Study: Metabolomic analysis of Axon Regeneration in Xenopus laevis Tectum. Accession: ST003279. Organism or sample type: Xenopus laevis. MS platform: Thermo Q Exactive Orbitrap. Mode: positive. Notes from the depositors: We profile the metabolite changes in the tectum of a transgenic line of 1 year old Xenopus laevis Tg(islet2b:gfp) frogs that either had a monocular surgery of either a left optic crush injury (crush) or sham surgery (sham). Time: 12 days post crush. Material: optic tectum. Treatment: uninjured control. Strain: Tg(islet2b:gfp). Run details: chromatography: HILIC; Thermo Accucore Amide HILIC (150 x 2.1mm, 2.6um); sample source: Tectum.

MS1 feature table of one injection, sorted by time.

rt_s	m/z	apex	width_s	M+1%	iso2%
60	608.3831	1.7e5	4	-	-
60	368.4241	1.7e5	4	-	-
60	172.9794	1.7e5	7	-	-
60	156.0417	1.6e5	5	-	-
60	607.3801	1.6e5	5	-	-
60	585.2867	1.6e5	6	-	-
60	221.0737	1.6e5	4	-	-
60	702.5339	1.6e5	4	-	-
60	270.3146	1.6e5	4	-	-
60	527.3100	1.6e5	4	-	-
60	206.1018	1.6e5	6	-	-
60	387.0860	1.5e5	4	-	-
60	240.9664	1.5e5	8	-	-
60	415.2808	1.5e5	9	-	-
60	391.1926	1.5e5	7	-	-
60	114.1277	1.5e5	4	-	-
60	249.1048	1.5e5	4	-	-
60	611.3728	1.5e5	4	-	-
60	148.9930	1.5e5	5	-	-
60	127.1228	1.4e5	9	-	-
60	591.4055	1.4e5	4	-	-
60	721.3482	1.4e5	12	-	-
60	786.4745	1.4e5	4	-	-
60	405.0522	1.4e5	5	-	-
60	268.2110	1.4e5	4	-	-
60	545.2440	1.4e5	9	-	-
60	150.1274	1.4e5	7	-	-
60	679.4374	1.4e5	5	-	-
60	352.3046	1.4e5	4	-	-
60	376.2578	1.4e5	4	-	-
60	500.2991	1.4e5	5	-	-
60	258.2784	1.3e5	4	-	-
60	265.0786	1.3e5	4	-	-
60	525.2865	1.3e5	4	-	-
60	251.1846	1.3e5	5	-	-
60	605.4215	1.3e5	4	-	-
60	439.2210	1.3e5	4	-	-
60	71.0820	1.3e5	4	-	-
60	206.0762	1.3e5	5	-	-
60	713.4426	1.3e5	4	-	-
60	680.4782	1.3e5	4	-	-
60	210.1330	1.3e5	8	-	-
60	277.0822	1.2e5	4	-	-
60	295.1002	1.2e5	6	-	-
60	202.1796	1.2e5	5	-	-
60	228.1951	1.2e5	5	-	-
60	460.2532	1.2e5	4	-	-
60	252.1434	1.2e5	6	-	-
60	316.3201	1.2e5	9	-	-
60	444.3070	1.2e5	4	-	-
60	665.4218	1.1e5	4	-	-
60	634.4505	1.1e5	4	-	-
60	649.4474	1.1e5	4	-	-
60	226.9509	1.1e5	8	-	-
60	721.5046	1.1e5	4	-	-
60	543.4279	1.1e5	4	-	-
60	220.0791	1.0e5	4	-	-
60	169.1695	1.0e5	9	-	-
60	130.1588	1.0e5	5	-	-
60	457.3021	1.0e5	4	-	-
65	203.1749	2.9e5	3	-	-
65	153.1382	1.2e5	3	-	-
66	88.1124	1.1e6	3	-	-
66	620.4346	1.1e6	4	27	-
66	512.4141	1.1e6	4	28	-
66	483.1638	1.1e6	4	25	-
66	498.3983	1.1e6	4	26	-
66	318.2911	1.0e6	4	23	28
66	206.0821	1.0e6	4	-	-
66	532.3823	1.0e6	4	31	-
66	476.3050	1.0e6	4	20	-
66	570.4556	9.8e5	4	32	-
66	261.1300	9.6e5	4	-	-
66	421.3158	9.4e5	4	21	-
66	482.4035	9.4e5	4	23	-
66	305.1560	9.3e5	4	10	-
66	556.4401	9.3e5	4	30	10
66	610.3696	9.2e5	4	31	32
66	346.3092	8.4e5	4	24	-
66	566.3436	8.3e5	4	29	32
66	542.4244	8.2e5	4	32	-
66	460.2676	8.2e5	4	29	-
66	132.0029	7.8e5	4	-	-
66	468.3880	7.6e5	4	23	-
66	654.3957	7.5e5	4	35	25
66	473.2630	7.3e5	4	38	-
66	664.4606	7.2e5	4	45	-
66	614.4818	7.2e5	4	34	-
66	217.1040	7.1e5	4	-	-
66	488.3560	7.1e5	4	30	-
66	277.1131	6.8e5	4	-	-
66	434.3111	6.7e5	4	23	-
66	484.3827	6.7e5	4	36	-
66	300.2007	6.6e5	4	-	-
66	454.3722	6.6e5	4	20	-
66	349.1821	6.2e5	4	-	-
66	438.3774	6.2e5	4	21	-
66	600.4660	6.2e5	4	33	-
66	528.4088	6.1e5	4	28	-
66	337.1451	6.1e5	4	18	16
66	520.3311	6.1e5	4	19	-
66	256.1745	6.0e5	4	-	-
66	487.3588	6.0e5	4	-	-
66	522.3175	5.9e5	4	29	29
66	440.3567	5.8e5	4	24	-
66	299.1203	5.6e5	4	19	-
66	365.1560	5.5e5	3	-	-
66	118.0862	5.5e5	4	-	-
66	393.2080	5.5e5	4	16	-
66	698.4219	5.3e5	4	39	25
66	586.4504	5.2e5	4	34	-
66	196.2054	5.2e5	4	-	-
66	473.3433	5.1e5	4	24	-
66	644.4922	5.0e5	4	27	-
66	139.1226	5.0e5	4	-	-
66	228.2679	5.0e5	4	-	-
66	708.4868	5.0e5	4	44	-
66	326.3770	4.9e5	4	27	-
66	493.3119	4.8e5	4	28	-
66	429.3712	4.7e5	4	23	-
66	424.3617	4.6e5	4	25	-
66	318.2781	4.6e5	4	28	-
66	459.3276	4.6e5	4	24	-
66	572.4349	4.4e5	4	28	-
66	410.3462	4.4e5	4	17	-
66	597.3380	4.4e5	3	35	-
66	146.0184	4.4e5	4	-	-
66	398.2401	4.4e5	3	18	-
66	443.3328	4.4e5	4	-	-
66	399.2493	4.2e5	4	25	-
66	658.5076	4.2e5	4	42	-
66	219.0944	4.2e5	4	-	-
66	437.2342	4.1e5	4	20	-
66	630.4766	4.1e5	4	31	-
66	453.1659	4.1e5	3	-	-
66	631.2989	4.1e5	3	22	34
66	409.1821	4.1e5	3	-	-
66	95.0606	4.0e5	3	-	-
66	118.1226	4.0e5	3	-	-
66	179.0632	3.9e5	3	-	-
66	144.9818	3.9e5	3	-	-
66	125.1071	3.8e5	4	-	-
66	212.1486	3.8e5	4	-	-
66	321.1299	3.8e5	3	-	-
66	348.3249	3.8e5	4	-	-
66	314.3042	3.7e5	4	-	-
66	207.0746	3.7e5	4	-	-
66	564.3571	3.7e5	4	-	-
66	616.4611	3.7e5	4	37	-
66	444.3301	3.7e5	4	28	-
66	553.3120	3.6e5	3	40	-
66	277.1039	3.6e5	4	-	-
66	242.2834	3.6e5	4	-	-
66	531.3849	3.5e5	4	-	-
66	429.3173	3.5e5	4	-	-
66	327.0722	3.4e5	4	21	-
66	394.3513	3.4e5	4	-	-
66	625.3903	3.4e5	4	31	-
66	296.2938	3.4e5	3	-	-
66	752.5130	3.4e5	4	35	-
66	503.3535	3.3e5	4	-	-
66	581.3640	3.3e5	4	31	-
66	415.3016	3.3e5	4	-	-
66	449.3471	3.2e5	4	-	-
66	517.3695	3.2e5	4	-	-
66	81.0452	3.2e5	3	-	-
66	270.2783	3.2e5	3	-	-
66	312.2886	3.1e5	4	-	-
66	675.3252	3.1e5	3	32	-
66	659.5812	3.1e5	4	54	-
66	641.3641	3.1e5	4	47	-
66	481.2601	3.1e5	4	-	-
66	396.3306	3.1e5	4	-	-
66	509.2858	3.1e5	3	36	-
66	132.1017	3.1e5	3	-	-
66	141.1382	3.0e5	4	-	-
66	478.2914	3.0e5	4	10	27
66	445.3120	3.0e5	4	-	-
66	742.4477	3.0e5	4	40	37
66	208.1173	3.0e5	4	-	-
66	537.3381	2.9e5	4	39	-
66	90.9769	2.9e5	4	-	-
66	527.2730	2.8e5	4	36	35
66	313.3202	2.8e5	4	-	-
66	587.2728	2.7e5	3	-	-
66	571.2989	2.7e5	4	33	-
66	674.5028	2.7e5	4	-	-
66	437.1920	2.7e5	4	-	-
66	615.3251	2.7e5	4	28	-
66	575.4108	2.7e5	4	-	-
66	342.3356	2.7e5	3	-	-
66	273.1663	2.7e5	4	-	-
66	116.1070	2.7e5	3	-	-
66	547.2782	2.6e5	4	-	-
66	688.5184	2.6e5	4	-	-
66	100.1122	2.6e5	4	-	-
66	702.5339	2.6e5	4	39	-
66	380.3358	2.6e5	4	-	-
66	543.2468	2.6e5	3	-	-
66	453.2081	2.5e5	4	-	-
66	371.0909	2.5e5	4	-	-
66	121.9743	2.5e5	3	-	-
66	123.0790	2.4e5	3	-	-
66	483.2469	2.4e5	3	-	-
66	233.0779	2.3e5	5	-	-
66	195.1221	2.3e5	4	-	-
66	479.3575	2.3e5	3	-	-
66	384.2578	2.3e5	4	-	-
66	547.3797	2.3e5	4	36	-
66	685.3901	2.2e5	3	57	-
66	698.5332	2.2e5	4	65	-
66	428.2839	2.2e5	4	-	-
66	368.4238	2.2e5	4	-	-
66	660.4873	2.2e5	4	-	-
66	338.2595	2.2e5	4	-	-
66	561.3955	2.2e5	4	42	-
66	366.2909	2.2e5	4	-	-
66	182.1898	2.2e5	4	-	-
66	659.3511	2.1e5	4	-	-
66	239.1482	2.1e5	4	-	-
66	786.4738	2.1e5	4	44	-
66	449.2858	2.1e5	4	-	-
66	401.2860	2.1e5	4	-	-
66	459.3067	2.1e5	3	-	-
66	719.3510	2.0e5	3	-	-
66	111.0917	2.0e5	4	-	-
66	460.2528	2.0e5	4	-	-
66	608.3830	2.0e5	4	-	-
66	669.4165	2.0e5	4	-	-
66	119.1178	2.0e5	3	-	-
66	324.1500	2.0e5	4	-	-
66	680.4778	1.9e5	4	42	-
66	104.1052	1.9e5	8	-	-
66	342.1007	1.9e5	4	-	-
66	231.1121	1.9e5	4	-	-
66	285.3271	1.9e5	4	-	-
66	533.3435	1.9e5	3	-	-
66	547.3588	1.8e5	3	-	-
66	414.2140	1.8e5	3	-	-
66	489.3380	1.8e5	4	-	-
66	590.4239	1.8e5	4	-	-
66	279.0830	1.8e5	4	-	-
66	533.3641	1.8e5	4	-	-
66	591.3851	1.8e5	3	-	-
66	519.3276	1.8e5	3	-	-
66	158.1535	1.8e5	4	-	-
66	577.3696	1.8e5	3	-	-
66	285.2892	1.8e5	4	-	-
66	399.3068	1.7e5	3	-	-
66	472.3101	1.7e5	5	-	-
66	722.5026	1.7e5	4	-	-
66	603.3209	1.7e5	4	-	-
66	299.3049	1.7e5	4	-	-
66	497.2340	1.7e5	3	-	-
66	704.5130	1.7e5	5	-	-
66	387.0859	1.7e5	4	-	-
66	173.1069	1.7e5	3	-	-
66	477.3419	1.6e5	4	-	-
66	366.3201	1.6e5	4	-	-
66	503.3329	1.6e5	3	49	-
66	776.5708	1.6e5	5	-	-
66	790.5864	1.6e5	4	-	-
66	146.9799	1.6e5	4	-	-
66	678.4758	1.6e5	4	-	-
66	746.5599	1.6e5	4	-	-
66	518.3092	1.6e5	4	-	-
66	271.2735	1.6e5	4	-	-
66	91.0544	1.5e5	4	-	-
66	374.3404	1.5e5	4	-	-
66	563.3539	1.5e5	3	-	-
66	496.4190	1.5e5	4	-	-
66	635.4106	1.5e5	3	-	-
66	729.4159	1.5e5	4	-	-
66	703.3768	1.5e5	4	-	-
66	540.4241	1.5e5	5	-	-
66	540.4452	1.5e5	4	-	-
66	505.3120	1.5e5	3	-	-
66	713.4421	1.5e5	4	-	-
66	302.2832	1.5e5	3	-	-
66	270.3146	1.5e5	4	-	-
66	160.1328	1.5e5	4	-	-
66	867.5231	1.5e5	4	59	-
66	172.9792	1.4e5	6	-	-
66	584.4712	1.4e5	4	-	-
66	489.3173	1.4e5	3	-	-
66	634.4504	1.4e5	4	-	-
66	164.0397	1.4e5	4	-	-
66	605.4212	1.4e5	4	-	-
66	546.3980	1.4e5	5	-	-
66	330.3143	1.4e5	4	-	-
66	372.2578	1.4e5	4	-	-
66	457.3020	1.4e5	4	-	-
66	371.2755	1.4e5	4	-	-
66	499.2206	1.4e5	4	-	-
66	461.3470	1.4e5	3	-	-
66	766.5284	1.4e5	5	-	-
66	718.5285	1.3e5	5	-	-
66	525.2864	1.3e5	4	-	-
66	352.3045	1.3e5	4	-	-
66	328.2317	1.3e5	4	-	-
66	71.0820	1.3e5	4	-	-
66	732.5449	1.3e5	4	-	-
66	352.1811	1.3e5	5	-	-
66	140.0678	1.3e5	3	-	-
66	628.4971	1.3e5	4	-	-
66	434.2654	1.3e5	4	-	-
66	830.5000	1.3e5	4	-	-
66	258.2782	1.2e5	4	-	-
66	763.3772	1.2e5	3	-	-
66	331.2079	1.2e5	5	-	-
66	541.2606	1.2e5	3	-	-
66	475.3627	1.2e5	5	-	-
66	796.5383	1.2e5	4	-	-
66	277.0819	1.2e5	4	-	-
66	591.4059	1.2e5	4	-	-
66	665.4221	1.2e5	5	-	-
66	411.1607	1.2e5	5	-	-
66	516.2934	1.2e5	4	-	-
66	549.3381	1.2e5	4	-	-
66	405.2598	1.2e5	4	-	-
66	220.0791	1.1e5	3	-	-
66	209.0737	1.1e5	4	-	-
66	389.2129	1.1e5	8	-	-
66	195.1486	1.1e5	4	-	-
66	475.3020	1.1e5	3	-	-
66	652.4093	1.1e5	4	-	-
66	121.0162	1.1e5	3	-	-
66	228.2315	1.1e5	4	-	-
66	114.1277	1.1e5	5	-	-
66	221.0736	1.1e5	4	-	-
66	376.2575	1.1e5	4	-	-
66	272.2938	1.1e5	3	-	-
66	202.1795	1.1e5	6	-	-
66	728.5860	1.1e5	8	-	-
66	527.3097	1.0e5	4	-	-
66	577.3901	1.0e5	4	-	-
66	312.3614	1.0e5	4	-	-
66	385.2912	1.0e5	3	-	-
66	461.2858	1.0e5	3	-	-
66	357.2599	1.0e5	4	-	-
74	526.4297	4.7e5	5	-	-
74	556.4402	4.3e5	5	37	11
74	570.4557	4.2e5	5	30	-
74	512.4141	3.9e5	5	-	-
74	498.3984	3.9e5	5	27	-
74	484.3827	3.0e5	5	31	-
74	528.4089	2.9e5	5	24	-
74	196.2054	2.5e5	5	-	-
74	473.2630	2.3e5	5	41	-
74	644.4922	2.0e5	5	40	-
74	524.3146	1.5e5	5	-	-
74	327.0720	1.5e5	5	-	-
74	616.4610	1.4e5	5	39	-
74	575.4112	1.4e5	6	-	-
74	256.1498	1.3e5	5	-	-
74	702.5339	1.2e5	5	-	-
74	698.5329	1.2e5	5	50	-
74	543.4278	1.1e5	5	-	-
74	615.4851	1.1e5	5	-	-
74	231.1121	1.1e5	9	-	-
74	674.5029	1.1e5	5	39	-
76	321.1301	1.1e6	4	-	-
76	365.1562	9.2e5	4	17	-
76	277.1041	8.7e5	4	-	-
76	118.1227	8.6e5	4	-	-
76	346.3094	8.4e5	5	-	-
76	597.3384	8.0e5	4	31	-
76	132.1017	7.7e5	4	-	-
76	409.1823	7.5e5	4	-	-
76	553.3122	7.4e5	4	30	-
76	103.0950	7.3e5	4	-	-
76	106.0458	7.2e5	4	-	-
76	81.0452	7.2e5	4	-	-
76	641.3645	6.8e5	4	30	-
76	228.2680	6.7e5	4	12	-
76	116.1070	6.4e5	4	-	-
76	144.9819	6.1e5	4	-	-
76	587.2732	6.0e5	4	33	40
76	453.2083	5.8e5	4	22	-
76	102.0552	5.7e5	7	-	-
76	493.3120	5.6e5	5	30	-
76	675.3254	5.4e5	4	-	-
76	685.3906	5.2e5	4	-	-
76	398.2404	5.0e5	4	-	-
76	273.1664	4.9e5	4	-	-
76	296.2939	4.9e5	4	28	-
76	509.2862	4.8e5	4	28	-
76	312.2887	4.8e5	4	21	-
76	537.3382	4.8e5	5	-	-
76	100.1123	4.8e5	4	-	-
76	119.1179	4.4e5	4	-	-
76	361.3645	4.3e5	5	-	-
76	81.9883	4.3e5	5	-	-
76	270.2784	4.2e5	4	-	-
76	497.2344	4.1e5	4	-	-
76	69.0453	4.0e5	6	-	-
76	487.3591	3.9e5	5	-	-
76	123.0790	3.8e5	4	-	-
76	719.3514	3.7e5	4	25	-
76	242.2835	3.7e5	5	-	-
